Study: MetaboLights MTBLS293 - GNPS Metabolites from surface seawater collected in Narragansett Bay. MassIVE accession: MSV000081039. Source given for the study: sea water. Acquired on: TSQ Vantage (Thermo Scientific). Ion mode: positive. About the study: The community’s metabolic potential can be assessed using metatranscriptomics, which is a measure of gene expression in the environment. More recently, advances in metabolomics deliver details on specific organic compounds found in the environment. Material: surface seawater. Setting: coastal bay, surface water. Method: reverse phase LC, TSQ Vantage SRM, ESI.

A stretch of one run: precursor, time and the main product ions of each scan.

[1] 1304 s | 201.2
114.0;11 130.0;34 131.0;100 141.0;15 145.2;38 159.1;35 159.9;29 169.0;16 183.0;40 201.2;97

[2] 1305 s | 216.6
133.0;13 133.9;13 161.3;19 174.8;33 176.0;27 188.0;20 195.6;16 197.6;18 198.1;100 199.1;39

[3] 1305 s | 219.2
88.8;44 101.0;7 106.9;8 145.0;100 163.0;54 177.1;3 198.7;4 201.1;9 203.0;17 219.2;10

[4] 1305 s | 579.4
291.2;7 309.0;11 326.9;2 497.1;2 543.2;52 561.1;100

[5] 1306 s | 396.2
284.2;11 305.4;11 333.0;9 355.0;30 358.3;11 360.2;100 375.8;8 378.3;21 379.2;11 396.5;97

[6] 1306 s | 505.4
361.3;17 363.2;19 375.3;40 377.4;21 389.3;27 407.3;15 421.3;24 451.4;12 469.3;73 487.4;100

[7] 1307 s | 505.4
362.4;10 364.4;10 376.3;30 390.4;24 394.2;11 408.4;10 422.3;25 436.3;12 470.4;89 488.3;100

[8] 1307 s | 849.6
309.2;3 469.2;4 561.1;7 579.2;100 589.1;6 729.5;3 777.6;5 782.1;15 831.5;5 849.3;7

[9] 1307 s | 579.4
291.2;13 292.1;7 309.1;14 310.1;4 326.7;3 543.3;32 544.1;25 561.2;100 562.1;96 562.8;1

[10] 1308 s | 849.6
292.0;3 361.0;3 561.2;4 579.3;87 580.2;100 733.8;2 814.4;6 815.4;15 832.7;12 849.7;75

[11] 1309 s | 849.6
422.1;15 437.2;8 579.4;11 580.3;100 581.2;94 719.1;7 741.7;15 797.2;12 805.1;22 833.3;11

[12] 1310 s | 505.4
351.5;12 363.3;12 376.5;18 377.3;23 378.4;9 409.3;12 423.6;11 471.4;58 488.3;10 489.4;100

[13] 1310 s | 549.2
213.1;8 231.2;22 305.0;8 323.2;44 500.6;4 505.2;9 513.1;5 530.6;16 531.2;100 549.1;6

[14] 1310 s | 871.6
449.4;4 585.2;9 599.4;10 601.3;100 709.3;8 817.7;5 818.7;11 839.4;6 853.4;4 871.7;40

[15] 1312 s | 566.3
213.1;11 231.1;29 294.1;8 323.2;18 361.4;8 531.1;100 547.4;12 548.1;19 548.7;15 549.3;23

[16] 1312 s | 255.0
87.8;100 109.0;11 130.2;15 156.2;12 205.2;19 211.1;9 213.1;11 236.1;11 237.1;56 255.0;13

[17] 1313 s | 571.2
316.9;34 318.0;4 323.0;3 345.1;100 358.2;2 387.2;3 489.6;4 534.4;4 553.1;95 554.1;3

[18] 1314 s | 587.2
265.1;29 287.2;100 288.2;17 361.1;43 410.0;7 459.3;11 485.2;8 527.2;67 569.2;64 570.2;27

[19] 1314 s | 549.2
214.1;12 232.3;8 308.3;8 323.2;13 324.2;44 526.3;13 530.9;34 531.5;10 532.2;100 549.4;10

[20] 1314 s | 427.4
128.8;17 269.0;100 287.1;42 313.1;7 315.2;9 368.5;6 386.1;6 391.3;7 408.9;31 417.9;11

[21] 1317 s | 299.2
159.0;15 164.7;14 171.1;19 199.2;24 239.4;15 253.2;35 263.2;23 280.8;31 281.3;100 299.1;36

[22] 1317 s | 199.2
83.0;15 94.9;13 96.9;56 97.9;8 129.0;9 153.1;63 157.9;26 178.1;9 181.2;46 199.3;100

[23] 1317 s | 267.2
119.1;7 136.9;13 151.0;15 165.1;6 221.1;5 225.2;6 231.1;11 249.1;100 251.2;5 267.1;7

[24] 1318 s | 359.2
200.3;7 231.2;5 250.4;8 251.1;5 282.3;10 315.3;5 318.1;25 329.3;7 341.2;33 359.2;100

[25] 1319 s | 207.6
131.0;20 149.1;63 151.0;37 166.1;100 167.1;36 179.1;19 180.1;17 188.0;24 189.1;76 190.1;46

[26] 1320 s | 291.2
105.0;5 161.0;5 175.1;4 189.0;4 219.2;7 234.1;7 235.2;5 255.2;8 273.2;78 291.1;100

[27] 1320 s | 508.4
377.3;26 382.2;19 385.2;17 389.4;17 450.4;18 462.2;35 471.5;20 473.2;100 489.7;20 490.4;33

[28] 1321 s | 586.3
228.1;6 361.1;7 420.1;6 438.2;22 474.3;13 532.3;17 550.3;100 551.4;27 568.3;87 569.1;15

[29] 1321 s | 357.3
129.0;76 129.9;90 146.9;14 245.4;6 283.2;8 301.3;5 329.2;7 339.1;100 340.1;71 357.4;21

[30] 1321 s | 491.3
343.4;19 355.2;29 391.4;19 431.2;57 432.9;24 445.1;71 446.5;30 447.9;27 455.9;26 473.3;100

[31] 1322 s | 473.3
201.1;8 219.1;10 281.3;6 311.3;100 413.5;8 419.3;37 431.3;8 432.1;6 437.3;24 455.3;48

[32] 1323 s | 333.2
187.1;17 197.2;13 249.1;20 255.0;12 269.1;14 287.1;32 297.2;64 301.2;22 315.1;100 333.1;55

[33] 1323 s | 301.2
141.0;8 173.0;62 185.0;6 187.1;8 237.3;8 251.0;34 265.4;5 269.0;88 283.1;100 301.1;13

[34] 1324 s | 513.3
259.1;90 377.3;39 397.2;29 435.2;33 461.2;53 467.2;74 477.4;36 495.1;100 495.7;39 505.3;52

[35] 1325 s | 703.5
211.2;29 373.4;30 385.2;39 483.2;100 499.3;21 499.9;21 593.3;20 611.5;22 667.0;30 685.5;62

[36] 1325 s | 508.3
146.1;19 401.4;22 405.4;58 447.5;19 449.3;28 463.2;100 470.8;20 491.3;78 492.1;66 493.4;19

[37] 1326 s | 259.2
129.0;48 146.9;75 175.2;6 189.2;5 199.0;11 202.2;7 212.9;7 216.9;7 217.8;7 241.0;100

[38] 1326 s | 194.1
57.9;15 123.0;4 135.0;50 152.0;5 152.9;100 159.2;4 166.0;68 177.0;4 179.0;12 194.2;44

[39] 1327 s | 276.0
168.9;13 170.0;100 215.3;8 216.0;8 230.2;8 234.3;7 234.9;30 257.2;18 258.3;15 276.2;19

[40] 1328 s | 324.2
197.3;2 213.1;6 223.1;3 241.2;2 251.3;3 268.2;29 269.1;100 271.3;2 289.2;2 307.2;9

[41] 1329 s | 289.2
145.1;16 159.1;33 174.3;22 189.1;23 221.0;21 247.7;21 253.0;17 271.1;100 272.0;22 289.1;27

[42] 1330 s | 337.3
173.3;9 235.2;5 260.2;14 263.2;7 290.9;8 302.4;5 307.1;8 313.7;5 319.2;100 337.4;30

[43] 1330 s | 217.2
127.0;14 129.1;7 145.1;7 157.0;20 174.9;16 175.8;27 185.2;13 199.1;30 203.2;5 217.1;100

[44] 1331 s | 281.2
147.0;29 189.0;17 197.0;22 211.1;19 221.0;26 225.2;33 239.1;29 245.3;32 263.2;100 281.1;38

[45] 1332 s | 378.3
145.1;39 265.1;15 288.3;28 288.9;31 296.3;22 336.2;21 337.1;26 360.4;39 361.1;62 378.4;100

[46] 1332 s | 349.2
252.2;4 257.2;3 281.2;5 295.2;32 305.4;4 306.5;6 307.0;6 313.3;5 331.0;100 349.0;6

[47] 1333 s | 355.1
103.1;10 175.0;11 284.2;7 299.1;36 300.1;4 313.2;7 337.1;5 340.1;100 341.1;22 355.1;30

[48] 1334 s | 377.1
226.5;59 248.2;62 253.0;66 291.3;88 311.2;72 334.9;100 336.3;71 338.7;75 357.8;90 359.0;92

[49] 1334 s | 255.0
87.9;100 130.1;14 185.2;9 195.1;8 209.1;8 211.1;8 213.1;8 219.2;9 237.1;36 255.1;11

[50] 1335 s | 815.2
406.7;10 461.1;3 527.8;35 581.2;22 583.1;9 686.8;22 757.3;34 796.3;44 797.2;18 815.4;100

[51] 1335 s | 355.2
281.1;7 299.1;57 300.1;32 301.1;11 313.2;6 338.1;6 340.1;93 341.1;100 342.2;9 355.2;29

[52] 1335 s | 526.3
341.2;11 380.3;12 385.4;100 386.5;16 399.2;12 445.2;12 490.6;25 502.1;11 508.2;43 515.9;26

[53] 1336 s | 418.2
276.2;27 355.2;50 372.1;29 376.4;42 377.1;46 381.3;78 399.3;100 400.2;36 401.0;40 418.4;66

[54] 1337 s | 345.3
228.9;5 263.2;5 277.2;5 291.2;5 295.2;11 299.1;12 300.3;6 309.2;75 327.1;100 345.5;12

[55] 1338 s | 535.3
306.9;23 319.1;23 379.4;20 433.9;27 437.2;34 442.9;44 489.2;33 492.2;26 493.9;30 517.1;100

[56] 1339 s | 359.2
265.3;4 278.3;5 315.5;4 317.8;9 323.0;7 340.3;9 341.3;30 344.1;3 350.4;4 359.2;100

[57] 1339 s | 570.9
212.3;7 301.3;10 316.9;100 369.3;6 384.6;4 500.4;5 503.3;6 511.2;5 528.3;11 553.0;47

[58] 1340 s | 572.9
217.2;7 224.2;8 235.1;6 316.8;9 318.8;100 346.2;6 527.0;10 545.5;9 554.2;29 555.0;51

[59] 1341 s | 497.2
190.2;6 195.3;6 324.0;23 325.2;42 328.8;6 377.4;13 408.8;11 440.4;14 460.8;14 479.1;100

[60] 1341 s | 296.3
90.0;26 189.1;19 226.1;29 237.2;15 251.0;13 254.9;19 261.1;18 278.2;60 279.2;16 296.2;100

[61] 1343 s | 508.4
223.2;26 329.2;100 410.0;18 422.1;24 425.8;52 473.1;30 489.7;79 490.3;53 491.0;43 499.2;23

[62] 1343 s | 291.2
137.0;10 147.1;21 151.1;9 189.2;9 231.1;29 245.2;9 255.0;10 273.0;100 277.2;11 291.1;9

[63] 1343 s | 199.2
82.9;11 97.0;15 98.1;11 108.0;11 111.1;17 153.1;15 157.0;16 157.9;21 181.0;38 199.1;100

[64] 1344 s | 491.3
273.0;56 277.0;63 362.7;43 450.4;61 453.4;74 462.7;41 473.3;71 482.2;100 482.8;42 491.4;57

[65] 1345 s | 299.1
125.1;10 175.0;100 183.1;6 229.0;6 239.3;7 253.2;5 263.1;10 270.2;4 281.1;33 299.3;16

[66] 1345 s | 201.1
94.9;29 118.9;27 157.0;9 159.0;35 159.9;6 171.0;20 173.0;100 183.1;30 186.1;11 201.0;12

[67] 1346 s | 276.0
168.0;13 170.0;70 229.0;20 234.3;27 235.0;39 239.2;20 257.1;44 258.3;43 266.1;15 276.0;100

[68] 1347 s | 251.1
145.0;5 153.0;4 166.9;4 176.9;100 195.0;8 205.0;41 215.1;5 229.1;3 233.1;17 251.1;14

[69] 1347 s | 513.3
278.7;27 341.3;14 421.1;22 431.2;17 453.3;19 466.9;18 471.4;35 477.5;24 494.9;100 504.3;59

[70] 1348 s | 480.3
253.4;25 299.2;62 317.3;100 397.3;71 398.4;38 427.4;39 435.0;63 445.0;45 462.3;64 463.1;27

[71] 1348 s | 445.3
289.3;7 299.2;17 304.3;8 317.0;8 387.2;15 408.2;13 409.1;12 426.5;21 427.2;100 436.6;7

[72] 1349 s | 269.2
140.1;2 155.0;16 156.1;23 225.8;8 228.9;3 234.0;4 249.6;3 251.6;4 252.1;100 253.2;3

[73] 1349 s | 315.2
166.3;9 199.2;8 227.3;7 257.2;7 271.3;15 275.5;10 276.0;10 280.8;7 281.3;32 299.1;100

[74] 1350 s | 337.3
269.1;15 277.2;26 292.9;17 295.4;15 296.2;11 301.1;19 319.2;100 320.0;15 322.5;13 337.5;25

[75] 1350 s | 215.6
108.9;54 134.0;21 155.1;31 159.1;19 173.1;39 173.9;20 187.0;30 194.8;40 197.0;63 197.9;100

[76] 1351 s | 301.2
202.1;13 237.1;14 238.1;17 241.0;13 255.2;13 256.3;22 265.2;26 266.2;47 283.2;29 284.1;100

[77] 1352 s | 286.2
172.2;24 226.2;24 230.2;15 244.3;54 257.2;17 268.1;40 269.1;100 277.6;24 285.9;32 286.5;35

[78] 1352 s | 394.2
289.9;16 299.2;17 312.0;25 347.8;75 353.1;19 358.0;22 359.1;49 375.4;17 376.2;28 394.3;100

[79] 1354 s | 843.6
575.3;45 576.3;100 696.5;4 710.1;2 769.3;1 809.5;3 843.6;23

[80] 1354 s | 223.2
80.9;6 85.1;4 95.0;6 113.0;9 121.0;11 123.0;8 135.0;7 141.0;100 177.0;7 205.1;11

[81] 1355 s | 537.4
293.1;11 307.2;14 324.0;10 347.7;11 356.5;10 363.2;18 409.1;22 455.5;24 519.3;100 519.8;18

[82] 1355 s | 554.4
305.6;41 348.3;35 376.3;28 476.3;35 495.1;63 516.0;38 534.7;29 536.4;87 537.0;100 544.6;28

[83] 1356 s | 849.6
499.6;17 580.5;7 581.3;100 581.8;8 733.3;7 743.1;19 750.2;25 781.3;8 831.5;8 849.5;41

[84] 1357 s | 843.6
307.3;5 555.5;2 575.2;30 576.4;100 577.3;98 709.3;4 772.6;4 784.9;4 814.7;6 826.8;7

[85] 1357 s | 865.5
582.4;1 597.3;100 597.8;5 806.0;2 865.4;25

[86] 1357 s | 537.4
453.3;28 478.4;29 479.5;24 481.1;23 485.6;22 494.6;23 514.8;32 520.3;48 521.0;100 521.6;87

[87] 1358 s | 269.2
155.1;13 156.0;22 157.1;34 215.2;2 225.1;3 225.9;47 235.1;3 251.0;11 253.1;100 254.1;3

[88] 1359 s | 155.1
66.9;16 68.8;9 70.9;49 80.9;6 82.9;7 95.0;11 98.9;19 109.0;19 113.0;37 155.0;100

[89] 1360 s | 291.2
190.1;4 207.0;3 219.1;100 225.1;4 249.1;6 264.2;4 271.4;6 274.2;11 275.3;3 278.2;8

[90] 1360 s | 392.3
148.9;100 149.9;57 166.9;34 168.0;9 260.5;9 261.5;16 278.9;34 280.0;47 349.2;10 392.4;12

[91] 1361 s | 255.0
87.9;100 130.1;13 155.0;9 156.0;12 209.3;6 211.1;17 213.2;8 219.2;6 237.1;56 255.3;27

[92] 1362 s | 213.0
88.0;30 94.0;23 119.1;54 157.1;18 166.9;58 171.9;24 185.2;25 192.6;17 195.1;100 213.1;34

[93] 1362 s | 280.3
149.1;8 167.0;11 196.1;10 201.0;17 202.0;21 229.1;7 245.2;40 262.2;11 263.2;100 280.2;45

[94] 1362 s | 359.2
214.0;4 265.1;5 268.2;5 281.2;4 291.1;4 316.7;4 317.5;6 318.0;8 341.1;43 359.2;100

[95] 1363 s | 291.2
151.1;12 159.2;10 161.0;12 171.0;11 237.2;9 249.2;100 255.1;14 273.1;54 283.2;9 291.2;12

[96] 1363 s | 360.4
199.9;3 268.3;100 269.2;10 276.6;3 278.4;3 311.0;28 315.0;6 318.9;13 342.2;19 360.3;91

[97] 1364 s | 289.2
144.8;17 189.1;13 221.0;38 233.1;11 247.7;14 253.2;18 261.2;18 271.0;100 274.1;15 289.3;37

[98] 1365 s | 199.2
83.0;7 84.0;5 97.1;14 106.9;6 111.0;6 153.1;6 157.8;6 163.0;14 181.1;100 199.1;65

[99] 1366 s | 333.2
155.0;6 175.1;8 195.3;7 199.3;7 203.2;21 287.1;8 297.1;34 301.6;6 315.2;100 333.1;18

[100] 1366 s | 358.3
130.0;100 147.9;90 243.2;2 276.2;3 316.8;26 321.8;3 335.0;4 340.2;31 341.1;8 358.3;15
